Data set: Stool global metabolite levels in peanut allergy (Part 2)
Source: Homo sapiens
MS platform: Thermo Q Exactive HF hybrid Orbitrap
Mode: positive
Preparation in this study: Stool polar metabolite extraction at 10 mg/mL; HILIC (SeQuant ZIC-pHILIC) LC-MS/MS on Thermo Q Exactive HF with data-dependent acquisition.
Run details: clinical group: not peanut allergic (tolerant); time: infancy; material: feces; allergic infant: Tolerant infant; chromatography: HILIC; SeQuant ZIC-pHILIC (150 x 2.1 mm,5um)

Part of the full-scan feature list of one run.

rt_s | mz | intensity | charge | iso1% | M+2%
329 | 126.0555 | 2.2e5 | - | - | -
329 | 347.0855 | 1.9e5 | 1 | 29 | -
329 | 702.2419 | 1.8e5 | 1 | 44 | -
329 | 180.1316 | 1.7e5 | - | - | -
329 | 209.1174 | 1.3e5 | - | - | -
329 | 120.0450 | 1.3e5 | - | - | -
329 | 196.0803 | 1.2e5 | - | - | -
329 | 228.0689 | 8.8e4 | - | - | -
331 | 141.0661 | 2.8e5 | - | - | -
331 | 327.0991 | 2.0e5 | - | - | -
331 | 134.0604 | 1.6e5 | - | - | -
331 | 230.1590 | 1.5e5 | - | - | -
331 | 143.0899 | 1.2e5 | - | - | -
331 | 124.0646 | 1.1e5 | - | - | -
331 | 146.0602 | 1.0e5 | - | - | -
331 | 169.0613 | 9.4e4 | - | - | -
331 | 165.0662 | 8.9e4 | - | - | -
333 | 168.0659 | 5.8e5 | - | - | -
333 | 324.1106 | 4.1e5 | - | - | -
333 | 70.0659 | 2.0e5 | - | - | -
333 | 97.0766 | 1.5e5 | - | - | -
333 | 586.3572 | 1.3e5 | - | - | -
333 | 615.2311 | 1.2e5 | - | - | -
333 | 125.0715 | 1.0e5 | - | - | -
333 | 428.2350 | 8.7e4 | - | - | -
334 | 229.1186 | 2.1e5 | - | - | -
335 | 192.0658 | 5.7e5 | - | - | -
335 | 226.1287 | 3.6e5 | - | - | -
335 | 86.0607 | 3.2e5 | - | - | -
335 | 240.1439 | 3.0e5 | - | - | -
335 | 182.1292 | 2.7e5 | - | - | -
335 | 395.2041 | 2.1e5 | - | - | -
335 | 356.1258 | 2.0e5 | - | - | -
335 | 377.1441 | 1.9e5 | - | - | -
335 | 245.1507 | 1.5e5 | - | - | -
335 | 158.0276 | 1.4e5 | - | - | -
335 | 196.0971 | 1.4e5 | - | - | -
335 | 95.0609 | 1.4e5 | - | - | -
335 | 161.1006 | 1.3e5 | - | - | -
335 | 139.0180 | 1.2e5 | - | - | -
335 | 325.1029 | 1.2e5 | - | - | -
335 | 238.1067 | 1.1e5 | - | - | -
336 | 128.0823 | 5.2e5 | - | - | -
336 | 315.0796 | 2.4e5 | 1 | 21 | -
336 | 280.1734 | 2.4e5 | 2 | 40 | -
336 | 221.0963 | 1.1e5 | - | - | -
336 | 220.1180 | 1.0e5 | - | - | -
336 | 96.0450 | 1.0e5 | - | - | -
336 | 263.1407 | 9.9e4 | - | - | -
336 | 505.2913 | 9.8e4 | - | - | -
336 | 305.1341 | 9.0e4 | - | - | -
336 | 652.2094 | 9.0e4 | 1 | 57 | -
338 | 223.1084 | 2.2e5 | - | - | -
338 | 270.0422 | 2.1e5 | - | - | -
338 | 144.0661 | 1.7e5 | - | - | -
338 | 356.1290 | 1.4e5 | - | - | -
338 | 220.1377 | 1.2e5 | - | - | -
338 | 183.1021 | 1.2e5 | - | - | -
338 | 238.1083 | 9.1e4 | - | - | -
339 | 177.0762 | 6.8e5 | - | - | -
339 | 339.1028 | 3.0e5 | - | - | -
339 | 141.0664 | 3.0e5 | - | - | -
339 | 223.1074 | 2.8e5 | - | - | -
339 | 70.0659 | 2.7e5 | - | - | -
339 | 377.1472 | 2.5e5 | - | - | -
339 | 195.0867 | 2.4e5 | - | - | -
339 | 240.1451 | 2.1e5 | - | - | -
339 | 280.1753 | 2.1e5 | - | - | -
339 | 340.2437 | 1.9e5 | - | - | -
339 | 185.0924 | 1.8e5 | - | - | -
339 | 231.1349 | 1.7e5 | - | - | -
339 | 245.0994 | 1.4e5 | - | - | -
339 | 117.0552 | 1.3e5 | - | - | -
339 | 146.0606 | 1.1e5 | - | - | -
340 | 143.1183 | 6.3e5 | 1 | 8 | -
340 | 304.1281 | 5.2e5 | 1 | 15 | -
340 | 213.0988 | 3.0e5 | - | - | -
340 | 217.0686 | 3.0e5 | - | - | -
340 | 209.1024 | 2.9e5 | - | - | -
340 | 159.0659 | 2.6e5 | - | - | -
340 | 229.1185 | 2.6e5 | - | - | -
340 | 133.0977 | 2.3e5 | - | - | -
340 | 395.2006 | 2.2e5 | 1 | 19 | -
340 | 186.1241 | 1.8e5 | 1 | 24 | -
340 | 97.0768 | 1.3e5 | - | - | -
340 | 287.0683 | 1.1e5 | - | - | -
340 | 245.1008 | 1.1e5 | - | - | -
340 | 293.1356 | 1.1e5 | - | - | -
342 | 224.0595 | 3.0e5 | - | - | -
342 | 270.0441 | 1.8e5 | - | - | -
342 | 224.0930 | 1.5e5 | - | - | -
342 | 287.0707 | 1.3e5 | - | - | -
342 | 95.0613 | 1.1e5 | - | - | -
342 | 273.1437 | 9.2e4 | - | - | -
343 | 298.0885 | 1.3e5 | - | - | -
343 | 208.0425 | 9.2e4 | - | - | -
344 | 279.1330 | 5.5e5 | - | - | -
344 | 133.0977 | 1.8e5 | - | - | -
344 | 125.0435 | 1.1e5 | - | - | -
344 | 164.0381 | 1.1e5 | - | - | -
